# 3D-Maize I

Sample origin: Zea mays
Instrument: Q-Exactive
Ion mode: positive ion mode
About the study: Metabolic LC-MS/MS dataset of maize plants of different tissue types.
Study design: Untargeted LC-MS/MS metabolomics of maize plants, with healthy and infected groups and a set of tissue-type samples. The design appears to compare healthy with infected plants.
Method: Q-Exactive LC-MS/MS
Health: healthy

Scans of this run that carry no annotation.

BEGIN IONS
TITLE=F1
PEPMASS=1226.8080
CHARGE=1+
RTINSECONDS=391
203.1066 13
219.1743 7
259.1691 100
260.1724 18
END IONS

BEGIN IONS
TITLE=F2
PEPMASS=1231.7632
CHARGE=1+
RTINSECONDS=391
203.1445 6
219.1745 100
220.1815 13
259.1734 27
260.1722 27
261.1798 6
301.1772 23
369.2048 30
413.2381 18
427.2524 12
589.3556 9
631.3978 21
703.4165 19
733.4432 12
937.5889 13
938.5780 6
994.6362 16
1157.7106 6
1198.7721 34
1199.7654 43
1200.7906 11
1231.7699 28
END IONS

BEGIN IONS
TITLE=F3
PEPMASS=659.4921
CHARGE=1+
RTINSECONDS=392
81.0709 6
95.0867 5
109.1027 6
195.0995 22
221.1179 17
225.1136 14
239.1298 17
249.1135 13
251.1276 6
279.1206 31
293.1411 13
381.1889 16
381.2319 100
382.2306 22
383.2080 10
473.4033 4
489.3959 4
557.4266 13
END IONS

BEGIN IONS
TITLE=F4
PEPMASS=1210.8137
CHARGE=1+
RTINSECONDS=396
203.1067 15
219.1742 4
259.1692 100
260.1725 16
END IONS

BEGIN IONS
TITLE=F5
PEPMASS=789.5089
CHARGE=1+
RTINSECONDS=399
81.0708 1
93.0711 1
95.0872 2
111.0933 2
112.0884 2
128.1197 2
219.1765 2
335.2603 1
511.2872 13
512.2919 4
533.2713 25
534.2782 6
613.4824 6
614.4955 3
789.5112 100
END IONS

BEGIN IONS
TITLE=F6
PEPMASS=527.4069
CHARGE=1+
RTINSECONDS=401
249.1096 100
250.1130 15
END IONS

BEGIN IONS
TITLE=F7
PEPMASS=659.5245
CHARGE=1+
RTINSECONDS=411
381.2245 100
382.2277 25
429.3719 5
659.5225 44
END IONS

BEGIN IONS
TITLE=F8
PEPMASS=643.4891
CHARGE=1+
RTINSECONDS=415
81.0713 18
95.0870 24
108.0196 20
109.1026 17
147.0435 24
185.0833 19
195.1018 17
207.1021 22
221.1147 69
261.1505 23
263.1252 44
289.1408 63
290.1506 16
303.1980 21
319.1570 17
347.1819 29
365.1935 90
366.2031 18
367.2081 35
481.4265 42
568.4556 19
643.4917 100
END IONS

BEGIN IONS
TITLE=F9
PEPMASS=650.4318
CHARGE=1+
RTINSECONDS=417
81.0712 8
95.0869 9
109.1024 5
259.2097 7
327.0773 14
333.2472 7
341.3049 16
383.1406 32
384.1511 8
439.2037 50
440.2048 16
495.2656 100
496.2696 34
551.3286 64
552.3340 23
607.3911 36
608.3937 17
END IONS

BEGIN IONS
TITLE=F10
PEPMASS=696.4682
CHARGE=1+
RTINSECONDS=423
121.1025 4
149.0976 4
238.2211 9
333.2037 33
334.2109 9
343.0740 15
349.2039 8
399.1355 38
400.1460 10
455.1974 53
456.2016 18
511.2607 100
512.2650 40
567.3228 49
568.3247 24
623.3854 52
624.3906 29
679.4477 57
680.4521 31
END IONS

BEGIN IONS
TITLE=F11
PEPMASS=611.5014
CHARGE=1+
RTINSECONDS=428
315.1929 21
316.2018 5
333.2035 100
334.2067 24
335.1887 17
611.5040 47
END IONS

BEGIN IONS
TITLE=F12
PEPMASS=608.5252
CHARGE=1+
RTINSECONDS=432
111.0444 7
137.0597 46
138.0630 8
203.1793 6
231.1742 10
249.1847 12
250.1882 4
277.1797 100
278.1832 41
279.1856 5
295.1902 50
296.1937 19
331.1877 18
333.2035 9
END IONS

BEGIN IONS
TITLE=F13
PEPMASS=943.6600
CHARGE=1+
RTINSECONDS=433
79.0556 15
81.0711 13
91.0554 6
93.0713 17
95.0871 13
107.0867 12
109.1027 4
119.0869 4
121.1026 4
149.1343 4
307.0269 4
333.2091 20
349.1988 30
351.2205 18
583.2641 5
633.4589 6
649.4534 6
665.4359 23
666.4534 7
667.4655 19
771.1429 4
943.6608 100
END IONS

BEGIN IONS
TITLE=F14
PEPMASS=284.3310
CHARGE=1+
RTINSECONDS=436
90.9780 1
120.9889 2
148.9821 10
238.1246 1
249.1872 1
261.8974 1
284.3309 100
END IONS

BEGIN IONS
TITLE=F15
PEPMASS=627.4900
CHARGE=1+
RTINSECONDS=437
81.0709 4
95.0865 4
159.0675 9
263.1284 8
349.1986 100
350.2023 26
351.2134 27
385.2333 17
387.2548 4
418.2576 10
474.3138 18
530.3862 12
586.4482 10
627.4951 60
END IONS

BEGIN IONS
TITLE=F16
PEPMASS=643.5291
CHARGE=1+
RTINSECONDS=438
365.2296 100
366.2332 22
643.5280 34
END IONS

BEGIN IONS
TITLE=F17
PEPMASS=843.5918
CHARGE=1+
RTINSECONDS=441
243.1362 14
727.5204 9
755.5000 100
756.5045 61
757.5158 19
813.5981 12
814.5939 7
843.5885 30
END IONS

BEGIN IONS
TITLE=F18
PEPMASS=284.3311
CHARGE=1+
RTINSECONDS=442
90.9779 1
95.0867 1
120.9873 3
148.9822 12
182.0985 1
217.0826 1
238.1252 1
251.2028 1
269.2517 1
284.3310 100
END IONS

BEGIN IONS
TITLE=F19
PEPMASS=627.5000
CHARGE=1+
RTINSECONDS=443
81.0714 4
95.0867 5
109.1025 4
159.0663 5
189.0914 10
206.1300 4
207.1019 6
221.1171 4
263.1280 4
289.1833 10
331.1917 6
349.1986 100
350.2012 25
351.2135 44
369.3598 5
385.2401 5
474.3211 4
627.4933 51
END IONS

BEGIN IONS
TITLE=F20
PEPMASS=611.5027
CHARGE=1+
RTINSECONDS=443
245.1510 5
315.1981 5
332.1909 6
333.2034 100
334.2068 25
335.1881 5
611.5019 72
END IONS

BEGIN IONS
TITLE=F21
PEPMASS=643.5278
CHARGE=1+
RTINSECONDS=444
365.2296 100
366.2332 23
643.5272 40
END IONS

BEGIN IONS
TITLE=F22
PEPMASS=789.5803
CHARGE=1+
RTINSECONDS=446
219.1743 79
220.1777 13
249.1273 7
305.1898 43
306.1943 13
455.2939 4
511.3570 100
512.3604 43
513.3641 5
567.4192 13
568.4266 50
569.4301 23
789.5795 39
END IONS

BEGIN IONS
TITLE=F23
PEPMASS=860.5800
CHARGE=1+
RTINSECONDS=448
635.4633 5
792.5960 100
793.5991 63
794.6031 13
END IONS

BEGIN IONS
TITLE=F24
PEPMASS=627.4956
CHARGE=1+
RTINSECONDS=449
81.0711 5
95.0868 7
159.0666 10
195.1021 6
205.1234 15
207.1022 18
221.1181 31
225.1129 17
239.1278 6
247.1304 30
261.1462 43
279.1589 5
303.1597 7
331.1880 23
332.1971 6
333.2067 6
349.1987 100
350.2038 27
351.2141 40
368.3579 13
525.4358 5
627.4969 64
END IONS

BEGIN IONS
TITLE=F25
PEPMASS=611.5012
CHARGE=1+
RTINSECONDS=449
333.2034 100
334.2066 20
335.1819 13
611.5016 69
END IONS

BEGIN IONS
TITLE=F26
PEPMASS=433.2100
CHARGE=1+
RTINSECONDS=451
87.0457 11
111.0457 15
155.0703 100
156.0756 12
162.9999 10
173.0809 22
217.1107 16
389.1860 6
433.2055 41
END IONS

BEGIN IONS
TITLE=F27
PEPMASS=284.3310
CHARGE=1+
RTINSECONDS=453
90.9776 1
95.0866 1
120.9877 5
148.9822 13
182.0981 1
216.9711 1
217.0821 1
238.1258 2
251.2024 2
269.2526 1
284.3311 100
END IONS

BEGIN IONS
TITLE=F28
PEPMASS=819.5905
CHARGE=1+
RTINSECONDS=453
85.0773 7
87.0454 45
88.0493 6
95.0321 6
172.0992 70
173.1025 10
295.1337 9
363.1975 15
588.9221 9
647.9949 8
690.8275 7
709.7321 8
801.5955 32
802.5952 30
819.5878 100
END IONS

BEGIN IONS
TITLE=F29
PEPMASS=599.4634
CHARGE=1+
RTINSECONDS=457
191.1042 100
192.1075 12
209.1149 10
253.1045 22
END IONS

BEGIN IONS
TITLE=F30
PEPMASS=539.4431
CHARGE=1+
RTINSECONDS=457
261.1461 100
262.1494 15
263.1645 8
539.4429 20
END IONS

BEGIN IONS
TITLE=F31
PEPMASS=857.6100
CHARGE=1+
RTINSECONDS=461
81.0713 14
93.0708 9
95.0868 13
105.0711 4
109.1028 11
147.1178 4
243.1396 9
261.2259 9
335.2642 13
336.2645 4
337.2797 15
678.6159 10
755.5002 100
756.5040 64
757.5104 20
758.5295 5
814.5839 9
END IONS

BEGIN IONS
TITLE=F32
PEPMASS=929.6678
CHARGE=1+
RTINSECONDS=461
79.0554 3
81.0713 6
93.0711 9
95.0868 6
107.0857 3
121.1026 4
158.0827 3
285.2214 3
317.1765 4
335.1830 32
336.1910 3
450.0533 3
508.9941 3
621.2471 4
634.4656 3
635.4722 6
651.4480 14
652.4465 5
792.6105 11
793.6003 24
824.4482 3
929.6724 100
END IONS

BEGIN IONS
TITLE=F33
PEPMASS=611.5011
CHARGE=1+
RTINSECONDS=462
333.2035 100
334.2068 22
611.5007 31
END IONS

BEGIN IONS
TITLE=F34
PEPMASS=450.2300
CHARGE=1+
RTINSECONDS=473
90.9780 14
111.0455 12
155.0702 92
156.0748 8
173.0831 24
202.1092 5
217.1110 16
389.1878 15
433.1525 4
433.2069 100
434.2098 30
END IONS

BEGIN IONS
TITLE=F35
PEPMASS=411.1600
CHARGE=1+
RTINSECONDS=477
81.3566 2
87.4299 2
90.9776 2
143.6524 3
301.1449 5
411.1623 100
END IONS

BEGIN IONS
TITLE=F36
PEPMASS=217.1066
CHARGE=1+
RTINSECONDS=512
83.0504 10
86.0614 8
87.0455 10
101.0613 12
111.0457 34
129.0564 13
155.0703 73
156.0756 8
157.0257 14
158.0835 15
173.0812 49
190.9564 13
193.9491 4
194.9435 100
195.9465 13
212.9570 13
217.1061 82
END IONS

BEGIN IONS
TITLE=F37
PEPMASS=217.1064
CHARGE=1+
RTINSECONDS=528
83.0506 12
86.0615 11
87.0447 20
89.0610 4
101.0612 13
111.0443 35
127.0763 4
129.0549 21
155.0702 83
156.0747 6
157.0261 24
158.0833 32
173.0809 39
190.9562 9
193.9491 5
194.9435 97
195.9464 13
212.9573 12
217.1059 100
END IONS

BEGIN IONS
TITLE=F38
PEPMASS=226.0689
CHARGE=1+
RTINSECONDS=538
86.0615 6
90.9781 14
128.9517 4
158.0812 100
159.0844 10
163.9426 11
181.9533 7
203.9389 9
END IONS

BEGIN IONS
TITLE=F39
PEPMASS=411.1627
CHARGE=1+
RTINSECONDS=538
96.3131 4
107.1412 5
177.5500 6
411.1619 100
END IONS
